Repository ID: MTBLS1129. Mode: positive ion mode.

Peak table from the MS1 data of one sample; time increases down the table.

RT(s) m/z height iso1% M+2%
421 302.613 6.7e3 - -
421 867.538 5.7e3 53 -
421 411.767 3.6e3 - -
421 269.643 2.4e4 29 -
421 504.533 1.8e4 - -
421 518.253 1.4e4 28 -
421 483.949 1.4e4 - -
421 464.532 1.1e4 - -
421 290.141 7.9e3 - -
421 520.771 7.3e3 22 -
421 421.270 7.3e3 22 -
421 493.811 7.1e3 - -
421 583.264 7.0e3 32 -
421 512.281 5.7e3 83 -
421 760.922 5.3e3 - -
421 958.546 3.9e3 - -
421 377.232 3.7e3 - -
422 963.638 1.9e4 49 14
422 500.242 9.5e3 - -
422 985.609 9.1e3 53 25
422 271.984 6.2e3 - -
422 279.612 5.6e3 - -
422 459.217 4.6e3 - -
422 270.625 3.9e3 - -
422 495.235 3.9e3 - -
422 759.570 7.9e3 - -
422 781.945 4.0e3 87 -
422 274.165 4.3e3 - -
422 442.389 3.7e3 - -
422 468.440 1.7e4 31 -
422 514.331 1.4e4 66 -
422 273.670 9.1e3 24 -
422 541.292 8.1e3 54 -
422 531.306 7.8e3 64 -
423 546.776 2.2e4 - -
423 530.376 1.1e4 - -
423 646.276 1.9e4 45 19
423 282.673 1.8e4 36 -
423 184.073 1.1e4 - -
423 552.334 6.3e3 - -
423 315.649 5.7e3 42 -
423 332.127 4.9e3 - -
423 546.897 4.1e3 - -
423 604.308 3.8e3 - -
423 808.030 3.7e3 73 -
423 294.186 9.5e3 51 -
423 535.354 7.0e3 90 -
423 332.626 6.8e3 38 -
423 554.333 6.5e3 62 -
423 303.193 6.1e3 42 -
423 396.381 6.1e3 30 -
423 311.163 5.8e3 41 -
423 274.171 4.7e3 - -
423 805.024 4.6e3 86 -
423 553.322 3.6e3 62 -
424 625.312 1.4e4 - -
424 323.640 1.4e4 32 -
424 592.347 8.9e3 38 -
424 626.298 7.6e3 27 -
424 735.419 9.7e3 39 -
424 614.333 7.3e3 37 -
424 630.300 4.2e3 - -
424 512.415 4.2e3 - -
425 709.489 4.3e3 - -
425 428.337 6.0e3 - -
426 724.528 5.2e3 - -
426 429.324 4.1e3 - -
426 478.330 5.7e3 - -
426 343.289 4.0e3 - -
427 413.270 6.3e3 - -
427 280.263 5.2e3 - -
427 297.238 4.5e3 - -
427 385.293 4.0e3 - -
427 229.139 5.5e3 - -
427 503.243 4.2e3 - -
428 530.321 1.5e4 - -
428 367.319 6.7e3 27 -
428 273.650 6.7e3 - -
428 752.532 3.7e3 34 -
428 531.333 3.6e3 - -
428 403.285 5.9e3 - -
428 450.297 4.9e3 - -
428 425.266 1.3e4 26 -
428 413.219 8.9e3 - -
428 184.110 8.5e3 26 -
428 329.268 7.2e3 21 -
428 371.264 6.6e3 - -
428 351.250 4.0e3 - -
429 294.670 1.5e4 36 -
429 311.256 1.0e4 20 -
429 237.219 8.4e3 - -
429 295.168 4.8e3 - -
429 709.483 4.3e3 - -
429 577.519 3.6e3 - -
429 359.241 3.6e3 - -
429 234.037 6.6e3 - -
429 573.373 6.6e3 - -
429 706.519 5.5e3 42 -
429 634.338 3.8e3 36 -
429 450.312 6.3e3 - -
429 428.333 6.0e3 - -
429 472.360 5.4e3 40 -
429 362.234 3.7e3 - -
430 339.288 6.9e3 27 -
430 261.130 5.9e3 - -
430 475.280 5.4e3 29 -
430 217.104 7.4e3 - -
430 437.194 4.6e3 30 -
430 413.265 6.0e3 - -
431 530.342 1.6e4 35 -
431 234.040 6.2e3 - -
431 709.489 4.1e3 26 -
432 341.179 1.5e4 19 -
432 427.304 4.6e3 - -
432 752.519 4.0e3 - -
432 388.393 6.7e3 32 -
432 400.302 4.0e3 - -
432 781.552 1.5e4 - -
432 756.544 7.0e3 34 -
432 285.221 6.8e3 - -
432 835.661 6.6e3 55 -
432 768.576 5.6e3 - -
432 766.569 5.1e3 - -
432 359.152 4.7e3 - -
432 604.201 4.6e3 42 -
432 804.551 4.1e3 - -
432 752.538 3.7e3 - -
432 589.252 3.6e3 - -
433 867.535 1.1e4 - -
433 523.248 1.0e4 - -
433 754.534 7.5e3 36 -
433 893.556 6.7e3 - -
433 535.301 4.4e3 - -
433 834.598 4.4e3 - -
433 824.546 3.9e3 38 -
433 806.570 1.1e4 - -
433 470.548 9.7e3 - -
433 567.267 9.1e3 - -
433 300.289 5.5e3 - -
433 496.284 4.3e3 73 -
433 253.652 1.6e4 27 -
433 524.248 1.5e4 36 -
433 534.302 1.2e4 34 -
433 953.620 9.5e3 57 41
433 244.651 8.5e3 - -
433 423.287 8.1e3 23 -
433 987.568 7.9e3 64 64
433 716.585 5.9e3 65 57
433 513.266 5.4e3 72 -
433 736.933 5.4e3 75 -
433 271.616 5.2e3 27 -
433 991.574 5.0e3 51 -
433 563.275 4.9e3 - -
433 735.414 4.3e3 43 -
433 908.540 4.0e3 - -
433 976.605 3.9e3 43 -
433 895.566 3.5e3 - -
433 467.942 2.5e4 - -
433 931.646 2.3e4 46 19
433 392.291 2.0e4 21 -
433 477.314 1.9e4 49 -
433 469.111 1.6e4 - -
433 265.166 1.1e4 43 -
433 450.331 1.0e4 26 -
433 282.638 9.9e3 - -
433 478.324 9.6e3 - -
433 470.682 8.9e3 - -
433 975.610 8.3e3 44 20
433 762.589 6.7e3 - -
433 716.595 6.3e3 - -
433 926.552 6.0e3 42 -
433 504.779 5.5e3 - -
433 813.682 4.9e3 - -
433 429.782 4.7e3 48 -
433 479.243 4.4e3 - -
433 274.168 4.2e3 - -
433 443.223 3.8e3 - -
434 484.250 1.9e4 - -
434 502.261 1.0e4 16 -
434 282.143 8.6e3 - -
434 463.259 7.2e3 - -
434 551.288 5.1e3 - -
434 746.599 5.0e3 - -
434 565.260 4.2e3 - -
434 561.250 4.1e3 - -
434 355.282 4.0e3 - -
434 468.110 3.9e3 - -
434 273.663 4.3e3 - -
434 565.268 4.2e3 - -
434 283.137 6.9e3 - -
435 867.540 1.0e4 51 14
435 798.539 5.8e3 - -
435 528.316 3.7e3 - -
435 666.476 3.7e3 - -
435 806.563 1.1e4 41 -
435 832.578 8.0e3 46 -
435 401.266 5.8e3 - -
435 824.558 4.3e3 39 44
435 733.400 3.8e3 45 -
435 809.584 2.1e4 - -
435 811.598 1.3e4 - -
435 379.283 7.9e3 26 -
436 282.635 1.3e4 - -
436 485.114 1.5e4 - -
436 564.262 1.2e4 - -
436 487.107 4.6e3 - -
436 445.118 4.6e3 44 -
436 342.307 4.6e3 - -
436 282.281 4.3e3 - -
436 486.111 6.4e3 - -
437 104.106 6.5e3 - -
437 421.269 3.6e3 - -
437 341.304 2.0e4 - -
437 317.177 1.8e4 18 -
437 335.151 1.0e4 - -
437 261.219 7.4e3 - -
437 197.172 1.9e4 - -
437 354.291 5.9e3 - -
437 301.199 4.6e3 - -
437 337.148 4.4e3 - -
437 582.233 3.6e3 37 51
438 340.393 1.0e4 - -
438 570.277 4.4e3 36 -
438 709.498 4.1e3 - -
438 751.413 1.4e4 - -
438 609.370 4.4e3 - -
438 383.279 3.6e3 - -
439 450.295 5.3e3 - -
439 215.092 4.9e3 - -
439 492.569 3.8e3 - -
439 514.328 2.1e4 - -
439 515.342 5.9e3 - -
439 460.270 4.6e3 - -
439 206.105 8.0e3 27 -
439 456.223 6.7e3 28 -
439 400.306 3.6e3 - -
440 374.258 1.3e4 54 -
440 319.192 1.0e4 22 -
440 189.130 8.7e3 35 -
440 423.258 7.3e3 37 -
440 456.229 6.1e3 - -
440 319.196 1.0e4 - -
440 393.231 5.9e3 - -
440 515.351 5.1e3 - -
440 539.159 3.9e3 - -
440 411.203 3.5e3 - -
440 752.535 4.5e3 - -
441 427.296 6.6e3 - -
441 326.303 7.6e3 23 -
442 493.317 2.1e4 - -
442 417.239 4.0e3 - -
442 184.985 9.5e3 - -
442 143.958 7.8e3 - -
442 280.095 3.8e3 - -
442 437.193 5.7e3 - -
442 134.117 5.2e3 - -
442 383.202 3.7e3 - -
443 709.489 4.0e3 - -
443 516.384 3.7e3 - -
443 261.130 6.7e3 - -
443 133.063 5.2e3 - -
444 229.142 6.3e3 - -
444 751.397 1.3e4 51 -
444 217.104 8.2e3 - -
444 337.103 5.6e3 - -
444 812.606 4.5e3 - -
444 362.238 4.4e3 - -
444 746.584 4.4e3 - -
444 215.093 5.7e3 - -
444 496.336 4.9e3 - -
444 478.328 5.8e3 - -
444 614.481 3.5e3 42 -
445 229.139 6.2e3 - -
445 186.980 4.4e3 - -
445 400.300 3.9e3 - -
445 494.354 1.0e4 21 -
445 399.770 6.1e3 - -
445 552.329 4.9e3 - -
445 536.308 4.1e3 - -
445 514.327 2.3e4 - -
445 428.333 6.8e3 - -
445 265.653 4.7e3 - -
447 560.399 3.6e3 - -
447 400.308 4.5e3 - -
447 351.218 1.5e4 34 16
447 435.181 7.4e3 29 -
447 526.434 3.9e3 - -
447 540.340 3.9e3 - -
448 293.226 8.7e3 23 -
448 383.168 7.3e3 - -
448 746.599 6.1e3 - -
448 768.572 4.6e3 - -
448 453.158 3.6e3 - -
448 518.359 2.2e4 27 8
448 280.098 4.2e3 - -
448 560.411 4.1e3 - -
448 480.346 1.2e4 - -
448 142.982 6.5e3 - -
448 383.278 4.2e3 - -
449 577.518 5.0e3 - -
449 109.075 4.1e3 - -
449 261.130 7.2e3 - -
449 679.413 9.3e3 46 -
449 229.142 6.2e3 - -
450 234.040 8.7e3 - -
450 149.081 5.9e3 - -
450 110.070 5.0e3 - -
450 695.388 3.9e3 - -
450 310.308 3.5e3 - -
450 256.263 2.1e4 16 -
450 384.311 3.6e3 - -
450 125.085 1.2e4 - -
450 217.107 8.1e3 - -
450 229.139 7.0e3 - -
450 516.381 4.4e3 44 -
450 280.094 1.2e4 - -
450 338.343 1.1e4 - -
450 241.881 1.0e4 - -
450 77.037 6.8e3 - -
451 744.580 7.3e3 - -
451 628.532 4.3e3 - -
451 236.070 3.6e3 - -
451 343.286 9.6e3 - -
451 309.241 9.0e3 - -
451 378.296 6.7e3 26 -
452 318.226 4.0e3 - -
452 311.150 1.0e4 28 39
452 219.210 1.0e4 19 -
452 352.178 9.6e3 24 37
452 484.438 8.1e3 38 -
452 310.311 4.5e3 - -
452 334.206 3.9e3 - -
452 400.299 4.4e3 - -
453 735.670 2.2e4 - -
453 510.454 6.3e3 29 -
453 742.775 1.3e4 - -
453 796.544 8.5e3 - -
453 755.494 5.7e3 - -
453 473.411 2.2e4 - -
453 377.185 2.1e4 50 -
453 159.076 2.0e4 - -
453 804.396 1.2e4 43 12
453 753.360 1.1e4 43 -
453 378.182 1.0e4 39 -
453 529.253 7.8e3 - -
453 360.213 7.7e3 - -
453 360.710 4.5e3 - -
453 718.578 3.9e3 - -
454 325.137 1.0e4 - -
454 633.516 5.6e3 40 -
454 585.314 4.6e3 - -
454 721.554 3.6e3 - -
454 633.521 5.4e3 41 -
455 191.178 5.4e3 - -
455 189.124 5.2e3 - -
455 145.101 4.3e3 - -
455 471.332 4.3e3 - -
455 167.107 4.2e3 - -
455 346.269 4.2e3 - -
455 787.406 4.0e3 - -
455 712.450 4.0e3 - -
455 117.069 3.7e3 - -
455 669.416 1.9e4 38 10
455 207.138 1.5e4 - -
455 627.533 1.3e4 40 25
455 746.599 1.0e4 - -
455 813.683 1.0e4 50 26
455 245.224 8.5e3 - -
455 365.168 8.4e3 - -
455 128.061 8.0e3 - -
455 203.178 7.8e3 - -
455 115.053 7.1e3 - -
455 757.373 6.4e3 30 -
455 131.085 6.4e3 - -
455 740.483 6.3e3 - -
455 739.393 6.2e3 - -
455 249.185 6.0e3 - -
455 209.153 5.5e3 - -
455 171.116 5.4e3 - -
455 836.613 4.7e3 - -
455 848.544 4.7e3 47 -
455 91.053 4.7e3 - -
455 105.069 4.7e3 - -
455 175.147 4.3e3 - -
455 163.147 4.3e3 - -
455 193.121 4.3e3 - -
455 129.068 4.2e3 - -
455 119.084 4.2e3 - -
455 346.273 4.1e3 - -
455 770.614 3.8e3 - -
455 147.116 3.8e3 - -
455 137.131 3.7e3 - -
455 816.583 3.7e3 - -
455 270.279 2.5e4 - -
455 756.551 1.7e4 - -
455 687.388 1.4e4 43 47
455 605.548 1.0e4 38 -
455 411.182 8.6e3 26 -
455 223.170 6.5e3 - -
455 135.116 6.1e3 - -
